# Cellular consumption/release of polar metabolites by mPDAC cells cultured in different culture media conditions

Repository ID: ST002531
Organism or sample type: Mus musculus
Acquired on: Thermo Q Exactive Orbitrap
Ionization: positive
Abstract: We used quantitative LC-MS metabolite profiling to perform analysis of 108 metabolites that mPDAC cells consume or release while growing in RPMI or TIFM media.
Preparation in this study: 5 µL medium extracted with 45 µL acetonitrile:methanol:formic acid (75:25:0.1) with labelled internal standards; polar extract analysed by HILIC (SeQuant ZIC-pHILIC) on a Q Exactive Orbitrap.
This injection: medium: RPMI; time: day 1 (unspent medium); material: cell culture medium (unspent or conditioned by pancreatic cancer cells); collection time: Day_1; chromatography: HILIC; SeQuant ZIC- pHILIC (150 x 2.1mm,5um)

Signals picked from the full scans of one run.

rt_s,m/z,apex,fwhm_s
569,335.114,3.1e5,5
569,159.621,2.8e5,21
569,380.049,2.1e5,16
569,119.963,1.9e5,15
569,80.948,1.9e5,11
569,384.586,1.9e5,20
569,215.095,1.9e5,21
569,192.274,1.8e5,8
569,271.362,1.8e5,7
569,310.208,1.8e5,9
569,89.217,1.5e5,12
569,121.900,1.5e5,7
569,74.226,1.3e5,9
570,553.971,3.1e5,8
570,186.107,3.0e5,24
570,113.198,2.9e5,7
570,400.245,2.2e5,31
570,586.865,1.9e5,13
570,119.329,1.8e5,13
570,115.992,1.6e5,16
570,85.214,1.5e5,11
570,88.800,1.4e5,12
570,74.852,1.2e5,15
570,113.241,1.1e5,14
572,320.167,5.1e5,19
572,292.134,3.6e5,11
572,77.281,2.0e5,13
572,152.945,1.9e5,5
572,105.999,1.6e5,20
572,315.159,1.6e5,14
572,90.042,1.5e5,22
572,455.315,1.4e5,7
572,320.606,1.4e5,24
572,74.228,1.2e5,8
572,86.032,1.2e5,21
572,85.239,1.2e5,15
572,75.486,1.1e5,21
573,331.112,5.3e5,8
573,159.561,5.1e5,19
573,210.043,2.5e5,8
573,370.198,2.2e5,8
573,168.776,2.1e5,26
573,264.119,1.8e5,9
573,111.056,1.6e5,21
573,287.220,1.6e5,15
573,93.019,1.5e5,12
573,79.115,1.3e5,13
574,320.115,5.9e5,11
574,407.077,3.4e5,13
574,497.180,3.1e5,13
574,135.096,2.4e5,8
574,267.143,2.3e5,12
575,638.244,4.3e5,13
575,387.151,4.0e5,28
575,144.066,3.7e5,18
575,270.166,3.7e5,9
575,865.330,2.7e5,15
575,192.272,1.9e5,20
575,263.125,1.9e5,7
575,303.073,1.5e5,9
575,195.122,1.5e5,9
575,89.217,1.3e5,12
576,500.179,5.6e5,14
576,92.062,4.8e5,11
576,132.087,4.4e5,13
576,132.084,4.2e5,11
576,242.144,4.0e5,11
576,292.152,3.3e5,9
576,335.078,2.6e5,8
576,225.087,2.5e5,9
576,469.080,2.2e5,24
576,74.024,2.1e5,9
576,319.119,1.9e5,14
576,461.178,1.6e5,5
576,308.028,1.4e5,22
576,112.087,1.1e5,8
577,301.075,5.7e5,35
577,383.116,4.7e5,21
577,244.087,4.2e5,14
577,449.062,1.4e5,6
579,260.173,4.3e5,14
579,185.132,3.7e5,7
579,281.030,3.7e5,8
579,495.077,3.6e5,32
579,127.039,2.1e5,21
579,675.139,1.7e5,6
580,148.043,6.1e5,11
580,306.031,5.6e5,29
580,397.123,4.1e5,22
580,398.059,1.9e5,6
581,261.122,3.4e5,13
581,212.114,2.9e5,7
581,146.981,2.1e5,13
582,335.088,2.9e5,8
582,277.200,2.2e5,5
582,163.061,2.0e5,9
582,218.128,1.6e5,7
583,204.118,2.9e5,14
583,178.123,2.9e5,5
583,469.819,1.6e5,6
586,515.191,4.9e5,8
586,130.041,3.4e5,6
586,98.828,2.0e5,7
586,78.775,1.6e5,6
587,127.087,3.3e5,25
588,130.089,5.4e5,15
588,121.901,3.4e5,7
588,153.100,3.2e5,8
588,81.207,2.4e5,16
589,250.888,6.2e5,13
589,523.457,5.7e5,14
589,92.482,5.0e5,19
589,130.011,4.8e5,19
589,753.797,4.8e5,6
589,85.206,3.9e5,8
589,87.603,3.7e5,14
589,133.073,3.5e5,24
589,115.980,3.0e5,13
590,98.833,5.5e5,8
590,144.157,5.2e5,16
590,232.649,5.0e5,20
590,138.054,4.8e5,11
590,264.962,4.4e5,16
590,506.434,4.4e5,16
590,211.764,4.4e5,16
590,158.155,4.3e5,19
590,115.996,4.2e5,8
590,133.820,4.2e5,12
590,227.561,4.1e5,18
590,85.261,4.0e5,20
590,411.562,4.0e5,21
590,173.115,3.9e5,15
590,117.451,3.9e5,16
590,82.647,2.7e5,22
590,102.889,2.7e5,11
592,343.098,6.2e5,18
592,197.556,5.6e5,15
592,469.806,5.6e5,20
592,424.000,5.5e5,24
592,168.776,5.0e5,16
592,184.731,4.9e5,14
592,312.402,4.6e5,12
592,192.272,4.5e5,12
592,221.041,4.5e5,14
592,150.226,4.5e5,18
592,237.907,4.2e5,15
592,136.105,4.2e5,19
592,395.814,4.1e5,18
592,167.680,4.1e5,22
592,119.090,4.0e5,24
592,74.852,3.9e5,14
592,287.219,3.9e5,11
592,179.950,3.8e5,12
592,107.608,3.6e5,19
592,205.905,3.5e5,21
592,71.804,3.4e5,15
592,97.533,3.4e5,18
592,75.486,3.2e5,13
592,86.032,3.0e5,8
592,74.540,3.0e5,19
592,93.455,2.9e5,18
592,85.223,2.5e5,13
593,188.444,5.6e5,12
593,115.618,5.3e5,8
593,384.581,5.1e5,16
593,162.562,4.9e5,13
593,638.338,4.8e5,18
593,245.196,4.4e5,15
593,104.427,4.0e5,19
593,99.431,4.0e5,18
593,106.000,3.8e5,12
593,79.115,3.7e5,11
593,125.920,3.7e5,9
593,98.002,3.5e5,16
593,94.785,3.4e5,19
593,119.963,3.3e5,14
593,98.842,3.2e5,9
593,72.699,3.0e5,19
593,85.029,3.0e5,14
594,662.516,5.8e5,20
594,469.814,5.3e5,13
594,105.085,5.1e5,13
594,120.102,5.0e5,56
594,146.713,4.7e5,14
594,109.809,4.2e5,18
594,201.665,4.1e5,19
594,256.782,4.1e5,19
594,152.945,3.8e5,16
594,74.224,3.5e5,9
594,74.238,3.4e5,11
594,221.038,3.4e5,12
594,86.420,3.2e5,19
594,73.611,3.1e5,20
595,523.468,6.4e5,16
595,130.039,6.3e5,11
595,464.071,5.1e5,11
595,188.486,4.7e5,6
595,667.835,4.7e5,11
595,119.328,4.7e5,16
595,301.948,4.4e5,14
595,432.239,4.3e5,68
595,85.227,3.7e5,9
595,87.207,2.5e5,11
596,106.086,5.4e5,38
596,257.045,4.7e5,12
596,128.709,4.3e5,15
596,98.837,4.2e5,18
596,384.586,4.2e5,8
596,152.111,3.8e5,7
596,121.900,3.1e5,5
596,553.115,2.9e5,5
596,74.234,2.7e5,14
597,125.071,5.2e5,22
597,271.420,3.6e5,7
597,86.060,3.0e5,75
599,132.057,3.3e5,6
599,86.032,2.5e5,8
600,116.034,3.1e5,7
600,74.252,2.1e5,11
601,261.080,6.2e5,9
601,87.055,3.9e5,15
601,407.045,3.3e5,8
601,127.087,2.6e5,77
601,181.128,2.2e5,8
602,170.062,3.6e5,19
602,79.029,2.8e5,24
602,199.181,2.0e5,6
603,172.990,4.1e5,17
603,355.369,3.3e5,284
603,133.069,2.9e5,17
603,193.134,2.2e5,264
603,130.071,2.0e5,7
603,314.147,1.7e5,11
604,156.114,5.2e5,14
604,179.084,2.8e5,11
604,391.285,2.1e5,21
604,341.043,1.6e5,8
604,111.505,9.9e4,7
606,186.107,3.1e5,17
606,196.092,2.8e5,8
606,424.122,2.5e5,6
606,229.119,2.2e5,5
606,225.054,2.0e5,10
606,318.130,1.8e5,8
606,121.900,9.2e4,27
606,167.059,9.2e4,18
607,164.121,2.0e5,9
607,342.140,1.8e5,11
607,174.088,1.5e5,43
607,290.085,1.4e5,12
607,668.740,1.3e5,8
607,129.055,1.3e5,18
607,159.503,1.3e5,7
607,224.129,1.0e5,13
607,74.226,9.9e4,5
607,160.181,9.1e4,17
608,219.077,5.0e5,7
608,177.025,3.1e5,13
608,400.245,2.0e5,55
608,273.109,1.4e5,13
608,201.088,1.1e5,20
608,128.954,1.1e5,8
609,144.066,3.7e5,20
609,90.074,2.6e5,11
609,107.081,2.3e5,8
609,280.166,1.7e5,21
609,152.089,1.6e5,7
609,283.209,1.6e5,21
609,76.076,1.6e5,72
609,181.091,1.1e5,12
609,177.070,9.7e4,7
610,74.060,2.9e5,38
610,91.058,2.9e5,10
610,168.097,2.8e5,8
610,159.564,2.3e5,6
610,248.135,2.3e5,20
610,210.098,1.7e5,11
610,173.092,1.6e5,25
610,183.113,1.1e5,13
610,138.066,1.0e5,18
610,180.045,9.2e4,10
610,217.119,9.2e4,17
612,165.114,2.3e5,86
612,191.041,2.3e5,17
612,139.087,1.8e5,28
612,286.153,1.6e5,12
612,370.220,1.4e5,7
612,647.458,9.3e4,10
612,88.796,6.5e4,8
613,203.053,5.0e5,14
613,227.125,5.0e5,21
613,158.101,1.1e5,10
613,662.495,1.0e5,10
613,92.483,7.8e4,7
613,82.048,5.5e4,12
614,147.095,4.8e5,7
614,210.138,3.1e5,13
614,161.094,2.4e5,21
614,209.134,2.1e5,13
614,156.070,1.5e5,9
614,108.056,1.3e5,8
614,163.094,6.7e4,11
615,146.981,4.5e5,270
615,318.124,4.3e5,15
615,110.072,3.2e5,20
615,244.080,3.0e5,12
615,153.024,2.8e5,10
615,424.099,2.0e5,6
615,433.242,1.0e5,12
615,279.160,8.9e4,8
615,252.145,7.4e4,11
615,267.098,6.7e4,8
615,74.233,5.7e4,6
616,166.098,3.3e5,149
616,185.093,2.5e5,61
616,95.061,2.1e5,47
616,243.062,1.3e5,8
616,283.123,1.2e5,11
616,440.386,9.1e4,10
616,348.148,8.2e4,6
618,150.014,2.7e5,10
619,150.087,3.5e5,13
619,147.095,2.9e5,13
619,157.074,2.6e5,31
619,88.040,1.6e5,12
619,250.052,1.4e5,11
619,314.134,1.4e5,8
619,204.112,1.2e5,11
619,111.064,1.2e5,6
619,80.050,1.2e5,14
619,205.119,1.0e5,12
619,159.113,1.0e5,9
620,221.080,5.0e5,11
620,130.046,4.3e5,8
620,199.108,2.5e5,46
620,282.170,2.4e5,13
620,175.119,2.1e5,17
620,510.311,1.9e5,13
620,255.187,1.7e5,12
620,247.141,1.2e5,14
620,125.920,6.9e4,11
620,122.081,6.6e4,9
621,156.114,5.2e5,23
621,292.153,4.2e5,12
621,215.103,1.9e5,38
621,201.124,1.8e5,18
621,163.108,1.7e5,27
621,238.135,1.7e5,15
621,175.108,1.7e5,9
621,131.163,9.4e4,12
621,347.260,8.9e4,17
621,85.215,8.5e4,17
621,82.647,7.5e4,14
622,638.262,2.9e5,18
622,117.066,2.2e5,19
622,370.276,1.9e5,17
622,159.454,1.5e5,9
622,134.082,1.3e5,19
622,199.145,1.2e5,54
622,668.262,1.1e5,19
622,312.403,8.6e4,11
623,212.106,2.9e5,11
623,150.113,1.7e5,8
623,344.095,1.4e5,8
623,195.088,1.2e5,18
623,165.625,1.0e5,33
623,102.889,9.6e4,19
623,133.820,8.4e4,8
623,74.237,7.8e4,9
623,102.385,6.3e4,9
625,194.104,3.7e5,17
625,214.100,3.0e5,19
625,151.071,2.9e5,12
625,349.112,2.7e5,11
625,371.093,2.6e5,13
625,366.077,2.0e5,7
625,153.127,1.9e5,15
625,662.505,1.9e5,25
625,865.312,1.8e5,8
625,177.078,1.5e5,9
625,131.034,1.4e5,14
625,317.146,1.4e5,30
625,327.130,1.2e5,6
625,437.021,1.1e5,18
625,80.151,9.3e4,13
625,541.363,9.1e4,17
625,227.562,8.8e4,9
625,116.012,8.3e4,13
625,85.207,8.1e4,11
625,109.254,7.9e4,15
625,150.225,7.8e4,9
626,291.119,4.7e5,18
626,163.133,4.5e5,269
626,175.060,4.0e5,12
626,184.074,3.1e5,9
626,136.051,2.5e5,11
626,553.952,2.5e5,7
626,293.124,2.4e5,12
626,231.055,2.1e5,11
626,159.504,1.8e5,11
